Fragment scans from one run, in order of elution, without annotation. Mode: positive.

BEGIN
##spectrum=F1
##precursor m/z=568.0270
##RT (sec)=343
# MZ|intensity [%]
87.039|9
89.056|25
111.050|12
179.093|10
187.016|10
256.105|8
257.844|9
268.850|10
270.823|8
271.875|10
276.156|13
293.178|10
299.305|16
327.347|15
347.252|10
393.354|15
399.256|11
523.187|9
527.902|11
546.533|9
564.444|8
564.611|21
564.652|22
565.379|10
565.558|16
565.600|12
566.337|8
568.026|100
END

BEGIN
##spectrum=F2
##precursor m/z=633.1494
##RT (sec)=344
# MZ|intensity [%]
117.087|5
149.043|2
155.072|2
164.969|2
193.085|2
207.092|2
223.060|2
226.059|3
268.997|2
287.003|5
289.155|2
299.064|2
300.064|2
301.059|3
302.049|2
303.172|2
342.015|3
355.066|3
357.069|5
358.066|2
371.099|2
372.100|4
373.105|10
374.092|5
447.127|3
465.279|2
629.453|4
633.151|100
END

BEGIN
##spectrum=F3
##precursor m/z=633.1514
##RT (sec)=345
# MZ|intensity [%]
115.071|4
117.087|8
121.099|3
167.056|4
167.128|3
173.079|4
175.135|6
223.062|5
225.076|5
242.083|3
286.013|3
291.229|4
299.071|5
315.100|3
315.159|3
355.062|5
356.073|9
358.082|5
361.035|3
371.116|3
372.106|7
373.098|5
374.112|6
447.311|3
629.478|4
631.449|4
631.483|3
633.149|100
END

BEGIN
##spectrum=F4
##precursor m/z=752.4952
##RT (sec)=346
# MZ|intensity [%]
124.084|5
133.085|5
145.107|5
165.094|5
175.142|5
179.097|5
221.137|6
222.013|5
223.085|6
227.222|6
247.132|5
320.180|5
320.235|6
375.212|7
426.242|9
432.239|5
483.386|6
585.413|9
672.517|5
709.238|5
717.664|7
749.162|6
749.589|8
749.963|5
750.393|5
750.483|7
750.506|8
752.489|100
END

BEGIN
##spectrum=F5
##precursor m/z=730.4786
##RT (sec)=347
# MZ|intensity [%]
85.098|10
88.003|9
101.086|10
117.088|35
133.083|19
159.142|10
166.085|10
166.122|11
177.114|14
186.124|11
193.103|8
195.168|10
215.137|12
233.174|32
274.029|12
302.210|10
309.224|13
318.224|9
331.202|9
337.101|19
456.778|8
530.315|10
720.452|13
726.945|15
727.147|11
728.000|11
728.502|19
730.481|100
END

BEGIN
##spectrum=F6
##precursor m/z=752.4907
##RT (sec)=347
# MZ|intensity [%]
79.043|11
85.095|9
102.102|12
108.083|10
133.084|9
137.103|9
273.109|9
276.163|11
283.246|10
323.193|10
347.279|11
394.095|9
401.354|10
423.326|14
423.359|11
436.141|9
436.310|12
446.321|9
486.366|10
595.837|9
666.026|9
705.479|13
731.515|11
749.441|10
749.485|13
749.541|18
750.633|12
752.494|100
END

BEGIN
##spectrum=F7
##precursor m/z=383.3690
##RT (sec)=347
# MZ|intensity [%]
107.080|32
110.101|34
127.969|33
133.043|32
135.114|27
161.961|35
163.150|29
181.156|27
188.149|24
198.137|23
215.169|37
223.159|28
235.890|28
243.200|24
249.115|27
261.097|29
303.315|26
315.156|26
316.884|35
324.322|38
338.344|60
339.362|27
354.167|27
361.307|26
381.264|46
381.300|66
381.357|43
383.373|100
END

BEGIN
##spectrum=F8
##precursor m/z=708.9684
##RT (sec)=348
# MZ|intensity [%]
108.079|11
115.067|8
133.080|6
137.107|6
169.025|6
197.116|6
221.145|7
234.180|6
299.174|7
309.280|9
311.347|8
334.988|7
337.105|14
350.281|7
365.135|100
366.136|19
367.138|7
444.357|6
524.918|14
525.399|8
665.238|8
705.477|9
706.495|11
706.554|6
707.180|17
707.408|12
707.452|17
708.970|84
END

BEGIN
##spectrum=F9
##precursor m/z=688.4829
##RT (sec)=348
# MZ|intensity [%]
85.094|6
115.072|16
157.093|6
177.107|13
186.123|15
187.230|6
207.133|5
215.159|9
221.134|8
233.079|6
233.175|10
244.161|7
251.190|5
302.201|9
331.304|8
337.113|5
350.367|7
366.762|6
389.256|9
417.227|5
427.225|6
453.358|5
582.926|5
661.486|5
679.459|6
685.465|11
686.448|100
686.952|69
END

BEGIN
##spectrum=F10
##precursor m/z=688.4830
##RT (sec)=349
# MZ|intensity [%]
137.109|6
157.120|11
185.115|8
186.127|19
204.155|7
215.146|9
243.154|10
264.177|5
273.178|6
289.073|10
301.207|5
311.132|6
325.268|7
337.110|5
341.344|7
365.135|11
389.259|7
429.307|5
445.281|6
486.334|6
524.419|6
563.376|5
656.171|5
679.429|5
680.486|8
686.450|100
686.582|8
686.954|73
END

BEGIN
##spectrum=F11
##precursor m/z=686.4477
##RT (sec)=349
# MZ|intensity [%]
97.060|5
117.109|5
133.080|8
157.123|8
166.089|7
173.080|5
175.131|10
177.117|9
186.121|10
214.138|9
233.178|8
236.167|5
244.174|11
379.286|5
389.256|6
415.026|6
447.295|6
451.359|6
524.459|6
599.525|5
621.427|8
645.786|5
658.539|9
683.599|8
683.984|6
684.256|5
684.495|14
686.453|100
END

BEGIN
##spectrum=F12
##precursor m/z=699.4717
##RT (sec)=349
# MZ|intensity [%]
85.096|14
146.118|11
149.032|10
157.123|9
166.081|9
177.091|7
179.123|11
191.182|7
219.156|9
244.017|7
244.172|19
281.262|7
298.170|9
309.098|8
322.205|7
337.111|20
367.238|7
382.321|8
438.387|7
442.234|8
447.280|7
467.315|7
534.345|10
556.995|7
564.035|7
688.997|7
697.500|22
699.474|100
END

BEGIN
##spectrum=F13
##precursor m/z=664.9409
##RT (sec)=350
# MZ|intensity [%]
117.088|12
149.092|7
159.101|8
175.132|8
210.115|8
252.030|7
267.131|9
272.178|7
331.212|7
336.257|9
337.103|12
337.133|8
365.135|10
391.295|8
422.301|7
525.336|7
526.336|7
551.355|7
552.334|7
643.583|14
644.584|7
653.011|7
661.954|7
662.454|8
662.504|14
662.962|11
663.393|9
664.940|100
END

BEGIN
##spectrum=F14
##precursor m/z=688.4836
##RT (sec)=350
# MZ|intensity [%]
99.112|7
102.060|7
117.088|10
137.008|7
157.102|8
175.129|15
177.113|9
186.128|9
287.179|9
311.182|7
328.195|7
329.199|12
331.212|6
355.075|9
378.291|6
387.236|11
429.098|8
447.298|13
464.547|8
524.419|7
545.355|7
547.453|7
664.855|8
684.961|12
685.526|8
686.118|8
686.448|100
686.950|68
END

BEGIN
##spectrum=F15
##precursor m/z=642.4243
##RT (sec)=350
# MZ|intensity [%]
99.076|6
101.095|10
128.061|7
144.071|9
155.096|9
193.127|8
227.120|6
233.173|8
244.160|7
251.113|7
265.169|8
291.217|7
295.101|8
337.098|10
348.265|7
350.264|6
382.009|6
391.307|14
424.310|6
473.155|7
556.628|8
609.425|8
639.073|6
639.509|7
640.405|7
640.446|7
640.495|11
642.425|100
END

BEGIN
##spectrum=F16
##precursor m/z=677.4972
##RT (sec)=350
# MZ|intensity [%]
81.027|2
87.037|2
108.082|9
117.086|6
137.105|4
147.061|3
162.911|3
175.131|8
188.103|2
231.158|3
232.125|3
265.166|2
273.182|2
337.105|62
338.105|11
338.141|2
351.675|2
358.268|3
362.050|3
365.136|100
366.137|23
381.257|2
483.358|3
508.935|3
564.370|2
674.459|4
675.437|3
675.467|3
END

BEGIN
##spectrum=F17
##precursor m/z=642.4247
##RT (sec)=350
# MZ|intensity [%]
85.094|5
87.040|7
115.961|5
117.092|6
138.093|5
166.125|11
175.131|7
177.075|4
177.114|5
177.139|4
233.172|5
235.068|4
279.235|4
286.260|4
302.705|5
326.191|7
354.946|5
391.291|7
423.321|6
486.367|4
528.771|4
601.462|4
638.404|5
638.621|6
639.508|9
639.950|9
640.443|7
642.423|100
END

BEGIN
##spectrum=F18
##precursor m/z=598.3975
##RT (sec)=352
# MZ|intensity [%]
89.056|4
133.082|6
137.130|4
146.093|6
162.903|9
166.087|5
173.080|6
177.106|5
190.165|4
192.139|5
201.073|5
229.190|4
321.235|5
327.982|5
329.328|6
355.877|4
421.930|5
422.372|7
437.340|4
440.356|6
534.971|5
558.033|5
576.674|11
595.483|16
595.616|5
596.484|5
596.526|5
598.397|100
END

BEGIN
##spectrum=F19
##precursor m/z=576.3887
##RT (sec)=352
# MZ|intensity [%]
83.078|5
115.073|5
121.062|4
131.047|5
133.082|7
137.065|6
167.182|6
190.123|6
227.206|5
232.098|6
261.104|5
263.123|5
295.229|6
305.229|5
314.257|5
337.111|12
365.137|10
407.944|5
428.262|5
450.277|5
459.864|6
529.168|6
561.564|5
565.905|12
573.402|8
574.288|7
574.575|5
576.388|100
END

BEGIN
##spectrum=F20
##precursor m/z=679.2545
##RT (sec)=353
# MZ|intensity [%]
135.096|2
175.128|3
177.127|3
206.141|3
208.135|2
290.813|2
337.107|45
338.112|9
365.137|100
366.140|24
367.143|4
383.289|2
467.317|2
598.386|2
611.892|2
660.673|3
661.463|2
677.426|3
END

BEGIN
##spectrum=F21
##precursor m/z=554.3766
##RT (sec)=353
# MZ|intensity [%]
133.084|4
149.136|5
150.134|5
159.112|5
171.009|5
177.108|4
184.212|4
199.128|6
232.110|4
239.238|8
251.245|4
255.062|6
287.148|5
295.223|13
297.167|4
408.834|4
477.180|5
535.444|4
537.300|4
543.361|4
550.630|13
551.426|5
551.629|100
552.279|4
552.375|4
552.413|6
552.642|13
554.372|45
END

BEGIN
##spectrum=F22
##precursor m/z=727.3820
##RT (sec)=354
# MZ|intensity [%]
87.041|4
117.084|5
133.082|2
175.132|8
219.163|3
224.168|6
233.176|8
236.166|2
245.163|3
253.833|3
259.846|3
273.180|2
291.214|3
337.104|100
338.110|22
339.111|2
340.237|2
341.278|2
396.437|3
413.262|5
427.377|3
454.378|2
603.420|4
620.987|3
621.426|3
689.438|2
724.457|4
724.965|3
END

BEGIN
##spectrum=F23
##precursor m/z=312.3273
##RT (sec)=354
# MZ|intensity [%]
127.109|5
149.059|44
150.062|8
173.077|5
179.091|10
185.128|11
193.083|8
217.120|7
218.865|5
235.141|5
249.183|5
268.189|6
269.091|9
289.861|5
301.674|10
312.328|100
END

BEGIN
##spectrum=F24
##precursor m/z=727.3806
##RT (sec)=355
# MZ|intensity [%]
115.073|3
117.087|3
118.095|3
157.120|4
159.139|2
205.140|3
215.142|3
215.177|3
233.168|4
287.685|3
337.105|100
338.108|15
379.241|3
389.784|3
405.260|3
413.263|3
447.272|3
594.627|2
621.416|3
642.959|3
679.459|3
687.009|2
693.165|3
724.487|4
724.965|4
725.423|3
725.480|4
725.573|3
END

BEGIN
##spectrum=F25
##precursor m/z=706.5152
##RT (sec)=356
# MZ|intensity [%]
89.054|6
108.082|5
117.088|8
137.104|18
166.125|14
173.109|5
175.131|24
204.152|21
233.156|5
233.176|20
236.176|7
243.163|6
262.195|8
263.203|6
266.235|5
290.274|5
337.105|12
349.252|10
365.134|100
365.201|6
366.138|14
367.148|7
367.251|6
521.374|7
638.051|5
702.951|7
703.133|5
703.604|5
END

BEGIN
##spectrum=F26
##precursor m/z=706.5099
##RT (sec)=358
# MZ|intensity [%]
87.039|8
101.093|9
115.072|14
117.091|27
137.101|12
149.033|9
175.133|45
251.183|8
258.162|8
262.195|13
271.202|12
291.218|10
338.105|11
340.229|10
353.235|10
365.056|10
365.141|100
366.148|42
371.103|7
372.026|8
373.092|8
427.393|8
487.651|9
678.162|11
703.906|9
704.500|7
704.544|9
704.584|9
END

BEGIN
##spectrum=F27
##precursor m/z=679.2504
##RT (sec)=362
# MZ|intensity [%]
219.152|2
337.057|2
337.104|44
338.104|7
338.139|2
365.135|100
366.139|38
441.051|2
564.195|2
660.881|2
675.447|2
677.460|6
677.537|3
END

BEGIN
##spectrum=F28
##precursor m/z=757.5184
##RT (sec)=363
# MZ|intensity [%]
101.094|10
108.086|23
117.087|26
131.087|9
137.108|19
157.119|9
175.134|22
186.122|9
244.167|11
253.102|9
262.195|15
273.186|9
294.201|10
346.141|9
347.240|11
381.786|10
446.236|11
457.314|9
467.316|11
503.325|11
525.334|11
589.442|10
596.536|10
637.246|9
670.477|10
755.540|16
755.621|13
757.517|100
END

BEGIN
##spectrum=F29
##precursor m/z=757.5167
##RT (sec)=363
# MZ|intensity [%]
87.035|10
99.077|13
108.084|13
115.069|6
117.091|8
133.083|15
137.102|12
157.104|7
158.121|6
159.134|9
160.139|11
175.133|14
196.148|7
233.176|21
302.203|7
331.221|7
337.108|9
357.254|8
389.252|6
567.455|6
714.473|6
720.076|7
750.068|7
754.455|9
755.321|8
755.539|10
755.617|11
757.513|100
END

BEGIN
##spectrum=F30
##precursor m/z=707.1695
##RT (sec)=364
# MZ|intensity [%]
87.079|5
177.113|5
191.143|5
223.062|7
223.088|5
228.148|5
299.063|6
301.055|6
317.086|5
337.105|5
339.242|5
355.066|7
356.072|10
358.072|5
365.135|100
366.138|18
367.145|8
371.103|8
372.098|13
373.108|15
423.245|5
431.105|5
434.078|7
483.094|5
490.303|6
703.932|5
705.495|5
707.167|84
END

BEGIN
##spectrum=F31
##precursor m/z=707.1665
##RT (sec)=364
# MZ|intensity [%]
117.088|10
223.063|5
224.065|4
225.054|4
233.162|3
299.076|8
301.059|6
302.060|4
337.101|9
343.017|4
356.070|5
357.070|8
360.026|4
361.041|7
365.135|53
366.139|13
372.104|10
372.262|5
373.104|17
375.096|4
430.084|4
445.121|5
446.120|6
447.115|10
447.308|3
704.218|4
705.484|6
707.168|100
END

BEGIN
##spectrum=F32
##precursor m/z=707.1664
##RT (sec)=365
# MZ|intensity [%]
81.064|8
117.086|19
177.110|8
191.137|7
197.066|8
224.052|7
225.041|16
267.154|9
267.993|8
269.254|11
356.066|13
357.065|11
365.024|8
365.139|77
366.144|21
367.139|7
371.096|7
372.096|8
376.232|6
421.307|10
431.088|8
441.955|6
445.118|7
448.120|7
592.549|10
663.150|7
669.193|11
707.166|100
END

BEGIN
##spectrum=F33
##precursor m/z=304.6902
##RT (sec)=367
# MZ|intensity [%]
85.097|20
139.982|82
148.958|50
158.958|19
171.977|100
173.972|35
175.106|39
177.090|17
185.074|21
187.111|16
191.138|23
205.116|31
234.877|17
237.152|22
242.284|19
250.165|22
260.172|17
263.899|16
265.026|17
267.131|20
270.155|25
272.177|20
285.179|20
287.017|17
288.204|17
293.169|21
293.683|45
303.139|21
END

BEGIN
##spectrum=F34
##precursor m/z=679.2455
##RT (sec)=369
# MZ|intensity [%]
117.088|2
166.127|2
337.103|52
338.107|11
350.215|2
365.079|5
365.136|100
365.191|2
366.142|27
367.150|3
387.332|2
436.823|2
438.284|3
629.361|2
662.689|2
677.500|3
677.552|5
END

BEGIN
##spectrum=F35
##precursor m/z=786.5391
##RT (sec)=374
# MZ|intensity [%]
161.126|6
173.080|6
175.133|11
181.127|6
305.192|6
313.221|8
318.253|6
323.225|6
338.097|6
365.139|13
366.146|12
407.304|5
444.267|6
445.250|5
447.290|8
450.304|5
456.975|6
604.527|6
619.441|5
727.065|5
783.538|14
783.773|9
783.876|43
784.047|9
784.218|23
784.576|8
784.865|9
786.538|100
END

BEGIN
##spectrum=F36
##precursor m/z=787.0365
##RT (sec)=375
# MZ|intensity [%]
117.088|12
159.137|7
205.085|7
219.160|10
269.263|7
317.891|8
335.305|9
338.123|12
349.249|8
363.230|9
365.136|15
375.287|7
411.364|13
459.312|8
489.346|7
619.501|8
737.506|7
776.998|10
783.533|39
783.584|16
783.688|7
783.881|20
784.205|11
784.535|9
784.592|10
785.057|15
785.529|23
787.039|100
END

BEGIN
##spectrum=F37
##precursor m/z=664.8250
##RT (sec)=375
# MZ|intensity [%]
87.038|17
99.078|17
108.080|30
115.068|14
117.089|100
137.101|13
138.111|8
157.122|10
175.132|71
176.139|8
217.119|8
233.177|19
234.176|16
234.832|8
251.190|10
337.100|16
349.254|13
376.405|8
425.310|18
439.213|8
495.269|15
510.816|8
551.312|18
551.343|15
607.394|18
621.091|8
657.467|10
662.466|10
END

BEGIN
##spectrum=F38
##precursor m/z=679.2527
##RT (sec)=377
# MZ|intensity [%]
157.117|2
228.815|4
265.260|2
337.107|40
337.210|2
338.107|14
363.117|2
365.136|100
366.138|22
367.145|5
438.289|4
506.337|2
663.461|2
END

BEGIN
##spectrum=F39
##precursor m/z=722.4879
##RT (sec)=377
# MZ|intensity [%]
87.037|9
101.054|9
101.090|12
115.073|11
117.089|65
159.136|18
166.128|23
175.133|49
204.152|19
233.174|29
252.186|9
262.193|9
349.264|9
406.324|9
439.199|13
495.255|13
495.289|10
496.264|11
551.330|34
552.327|17
599.443|11
607.393|55
608.394|22
663.449|100
664.458|60
685.438|22
698.833|9
719.460|11
END

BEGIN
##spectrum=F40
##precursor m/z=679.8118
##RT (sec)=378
# MZ|intensity [%]
81.033|2
169.123|2
186.123|3
215.142|2
236.232|2
243.098|2
244.170|3
248.165|5
250.252|2
260.182|2
273.194|3
302.218|3
302.710|2
303.876|2
313.905|3
337.105|56
338.111|9
365.136|100
366.141|22
367.143|3
453.135|3
458.802|3
496.339|4
640.202|2
656.224|2
661.073|3
664.623|2
677.487|2
END

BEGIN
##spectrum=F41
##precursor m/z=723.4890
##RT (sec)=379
# MZ|intensity [%]
99.076|5
101.095|5
108.084|4
115.072|4
117.087|10
157.124|4
175.130|12
309.133|3
310.226|3
383.134|7
383.162|5
439.211|4
495.267|10
496.269|5
551.329|44
552.333|11
553.334|4
607.390|48
608.394|20
609.408|5
663.386|4
663.455|100
664.455|57
664.512|6
665.457|11
685.433|36
686.448|13
720.967|3
END

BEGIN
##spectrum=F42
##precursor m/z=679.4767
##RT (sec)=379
# MZ|intensity [%]
137.105|3
157.119|4
169.096|3
215.146|3
247.828|3
291.218|3
292.293|4
322.186|3
337.105|60
338.097|3
363.308|3
365.136|100
366.142|32
371.215|3
407.209|3
409.261|4
440.215|4
447.284|3
495.259|4
495.837|3
515.355|3
552.326|4
607.380|4
657.346|3
661.461|4
663.443|10
664.460|7
677.450|3
END

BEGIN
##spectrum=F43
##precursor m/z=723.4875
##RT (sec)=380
# MZ|intensity [%]
115.077|3
117.087|5
137.105|2
175.134|3
204.150|2
233.173|2
327.076|3
383.136|6
383.169|2
439.202|9
440.206|5
495.266|16
496.274|9
551.325|28
552.338|11
553.324|3
607.389|43
608.395|18
609.393|5
663.453|100
664.457|52
665.463|16
685.431|28
686.442|11
END

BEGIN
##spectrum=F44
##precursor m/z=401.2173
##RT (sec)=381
# MZ|intensity [%]
151.983|8
163.073|13
211.014|7
225.999|5
262.059|7
293.918|6
318.985|7
325.151|10
328.999|8
337.984|10
338.988|8
352.681|100
353.182|19
353.678|27
354.182|10
354.672|13
355.186|8
357.997|7
360.005|8
361.175|7
373.203|8
378.000|12
379.000|7
387.000|6
389.711|7
390.210|7
399.205|10
399.312|17
END

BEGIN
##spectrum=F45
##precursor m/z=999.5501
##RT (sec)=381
# MZ|intensity [%]
115.070|3
117.088|5
207.149|2
262.192|4
291.713|3
337.104|100
338.103|18
352.669|2
415.294|2
685.431|19
685.483|3
686.372|4
686.434|11
687.445|3
999.558|3
END

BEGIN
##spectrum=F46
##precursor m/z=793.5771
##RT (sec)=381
# MZ|intensity [%]
81.027|14
87.040|19
99.074|13
101.091|21
108.083|43
115.071|38
117.089|18
137.103|26
145.108|14
159.138|12
166.124|29
175.132|62
176.134|23
204.155|19
224.168|21
231.159|18
233.175|100
262.193|34
291.218|53
320.236|24
367.271|18
425.307|23
663.445|24
664.448|13
737.499|14
738.508|13
773.359|13
779.457|13
END

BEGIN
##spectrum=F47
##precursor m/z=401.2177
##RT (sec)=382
# MZ|intensity [%]
137.962|7
163.070|21
163.958|11
193.101|8
197.024|14
229.925|7
279.092|9
283.274|8
314.788|9
318.987|7
337.988|15
344.655|12
352.680|100
353.178|27
353.337|10
353.675|26
354.174|25
354.680|15
357.999|11
359.984|10
368.006|11
368.993|9
378.009|29
381.445|14
384.253|9
387.003|12
389.713|13
399.310|29
END

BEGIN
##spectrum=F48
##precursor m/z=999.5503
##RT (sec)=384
# MZ|intensity [%]
101.058|2
129.091|3
166.127|3
175.133|9
207.002|2
215.161|2
231.166|4
291.214|2
320.242|5
329.294|3
333.252|3
337.105|100
338.108|18
340.128|4
349.245|3
349.757|2
483.399|2
503.377|3
674.508|2
685.439|23
686.436|9
726.531|3
899.610|2
906.044|2
959.220|2
960.392|3
END

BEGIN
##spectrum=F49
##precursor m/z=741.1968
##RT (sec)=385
# MZ|intensity [%]
117.087|14
137.108|9
167.053|11
175.136|11
186.131|9
225.048|15
239.091|26
240.097|11
241.089|10
244.159|10
275.220|10
281.051|32
295.103|14
299.061|100
300.064|40
301.062|11
359.026|19
415.042|22
417.024|11
429.081|26
430.086|11
431.091|10
433.293|11
503.109|55
504.111|32
505.089|14
525.347|10
686.443|11
END

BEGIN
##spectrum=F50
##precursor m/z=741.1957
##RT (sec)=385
# MZ|intensity [%]
117.089|10
149.042|18
167.054|8
175.132|8
225.041|12
239.093|23
240.093|7
244.161|7
281.050|17
299.060|100
300.064|23
301.063|10
341.019|11
355.065|27
356.065|12
357.067|10
359.031|22
360.029|8
415.041|23
429.091|29
430.090|11
431.088|14
433.295|6
503.108|50
504.107|26
505.111|20
506.111|7
737.582|5
END

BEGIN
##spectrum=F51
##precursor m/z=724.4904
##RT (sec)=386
# MZ|intensity [%]
108.083|4
117.085|3
175.131|4
233.173|2
299.063|2
327.073|4
383.142|4
384.141|2
439.206|10
495.266|19
496.267|5
551.330|28
552.330|14
607.390|43
608.392|16
609.401|2
663.454|100
664.460|37
665.460|8
666.460|2
685.437|25
686.440|6
END

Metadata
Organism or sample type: Homo sapiens
MS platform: maXis
Material: skin
Clinical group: healthy
Title: DrugMetabolism
